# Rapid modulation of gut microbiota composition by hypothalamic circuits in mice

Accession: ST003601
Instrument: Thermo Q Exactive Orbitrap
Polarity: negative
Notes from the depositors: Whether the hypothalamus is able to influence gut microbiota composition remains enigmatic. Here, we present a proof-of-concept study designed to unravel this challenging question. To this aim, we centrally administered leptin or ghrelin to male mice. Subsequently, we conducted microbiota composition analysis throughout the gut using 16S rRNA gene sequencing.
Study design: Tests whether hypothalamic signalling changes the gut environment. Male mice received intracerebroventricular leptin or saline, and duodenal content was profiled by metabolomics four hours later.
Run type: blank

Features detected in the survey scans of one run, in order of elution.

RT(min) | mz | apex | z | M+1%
26.72 | 136.911 | 5.9e4 | - | -
26.72 | 153.901 | 3.1e4 | - | -
26.72 | 187.110 | 2.5e4 | - | -
26.78 | 146.974 | 9.9e4 | - | -
26.78 | 118.017 | 3.3e4 | - | -
26.78 | 185.094 | 2.6e4 | - | -
26.83 | 486.876 | 6.8e4 | - | -
26.83 | 376.877 | 5.8e4 | - | -
26.83 | 193.036 | 3.6e4 | - | -
26.88 | 299.931 | 6.4e4 | - | -
26.88 | 114.021 | 4.2e4 | - | -
26.88 | 175.982 | 3.9e4 | - | -
26.88 | 117.930 | 3.5e4 | - | -
26.88 | 62.001 | 2.3e4 | - | -
26.94 | 182.898 | 5.3e4 | - | -
26.94 | 139.874 | 5.1e4 | - | -
26.94 | 310.932 | 3.8e4 | - | -
26.99 | 91.015 | 1.3e5 | - | -
26.99 | 199.888 | 8.5e4 | - | -
26.99 | 144.068 | 5.0e4 | - | -
26.99 | 130.993 | 4.8e4 | - | -
27.04 | 187.855 | 6.7e4 | - | -
27.04 | 132.955 | 5.1e4 | - | -
27.04 | 453.286 | 4.7e4 | - | -
27.04 | 237.950 | 3.8e4 | - | -
27.04 | 94.973 | 3.5e4 | - | -
27.04 | 147.031 | 3.5e4 | - | -
27.04 | 238.893 | 3.3e4 | - | -
27.04 | 249.892 | 3.2e4 | - | -
27.04 | 181.038 | 2.8e4 | - | -
27.04 | 134.051 | 2.7e4 | - | -
27.10 | 453.305 | 5.8e4 | - | -
27.10 | 82.947 | 4.9e4 | - | -
27.15 | 172.959 | 8.0e4 | - | -
27.15 | 209.067 | 5.0e4 | - | -
27.20 | 119.950 | 3.6e4 | - | -
27.20 | 155.875 | 3.2e4 | - | -
27.26 | 146.984 | 9.3e4 | - | -
27.26 | 145.863 | 5.2e4 | - | -
27.26 | 73.971 | 3.5e4 | - | -
27.31 | 163.841 | 1.4e5 | - | -
27.31 | 434.835 | 4.2e4 | - | -
27.31 | 236.953 | 4.0e4 | - | -
27.31 | 138.861 | 3.9e4 | - | -
27.31 | 164.073 | 3.2e4 | - | -
27.31 | 244.897 | 3.0e4 | - | -
27.36 | 170.872 | 1.4e5 | - | -
27.36 | 305.876 | 1.3e5 | - | -
27.36 | 363.835 | 1.0e5 | - | -
27.36 | 63.993 | 9.2e4 | - | -
27.36 | 183.005 | 7.7e4 | - | -
27.36 | 246.895 | 4.7e4 | - | -
27.36 | 255.922 | 4.6e4 | - | -
27.36 | 182.975 | 4.1e4 | - | -
27.36 | 171.067 | 3.1e4 | - | -
27.42 | 232.932 | 7.9e4 | - | -
27.42 | 317.830 | 7.7e4 | - | -
27.47 | 220.873 | 8.3e4 | - | -
27.47 | 159.973 | 7.5e4 | - | -
27.47 | 280.854 | 3.6e4 | - | -
27.52 | 145.951 | 7.1e4 | - | -
27.52 | 61.990 | 5.4e4 | - | -
27.52 | 245.903 | 3.4e4 | - | -
27.52 | 226.066 | 2.9e4 | - | -
27.58 | 432.838 | 5.0e4 | - | -
27.58 | 224.828 | 3.8e4 | - | -
27.58 | 475.831 | 3.7e4 | - | -
27.58 | 181.038 | 3.2e4 | - | -
27.63 | 72.993 | 6.5e4 | - | -
27.63 | 84.944 | 3.3e4 | - | -
27.68 | 347.861 | 1.3e5 | - | -
27.74 | 390.854 | 9.7e4 | - | -
27.74 | 61.986 | 6.1e4 | - | -
27.74 | 188.950 | 4.5e4 | - | -
27.74 | 178.921 | 4.3e4 | - | -
27.74 | 407.817 | 3.7e4 | - | -
27.74 | 233.948 | 3.7e4 | - | -
27.74 | 112.042 | 3.6e4 | - | -
27.74 | 313.098 | 3.6e4 | - | -
27.79 | 90.987 | 5.8e4 | - | -
27.79 | 265.851 | 5.4e4 | - | -
27.79 | 119.950 | 4.6e4 | - | -
27.79 | 128.879 | 4.6e4 | - | -
27.79 | 205.840 | 3.8e4 | - | -
27.84 | 235.865 | 8.8e4 | - | -
27.84 | 193.855 | 5.7e4 | - | -
27.84 | 159.966 | 5.1e4 | - | -
27.84 | 459.857 | 4.9e4 | - | -
27.84 | 338.813 | 4.4e4 | - | -
27.84 | 288.914 | 4.1e4 | - | -
27.90 | 502.850 | 5.3e4 | - | -
27.95 | 203.937 | 8.5e4 | - | -
27.95 | 194.104 | 5.1e4 | - | -
27.95 | 258.943 | 3.9e4 | - | -
27.95 | 210.868 | 3.7e4 | - | -
27.95 | 61.975 | 2.7e4 | - | -
28.00 | 274.995 | 3.1e4 | - | -
28.00 | 185.896 | 3.1e4 | - | -
28.00 | 144.047 | 2.6e4 | - | -
28.06 | 417.873 | 1.4e5 | - | -
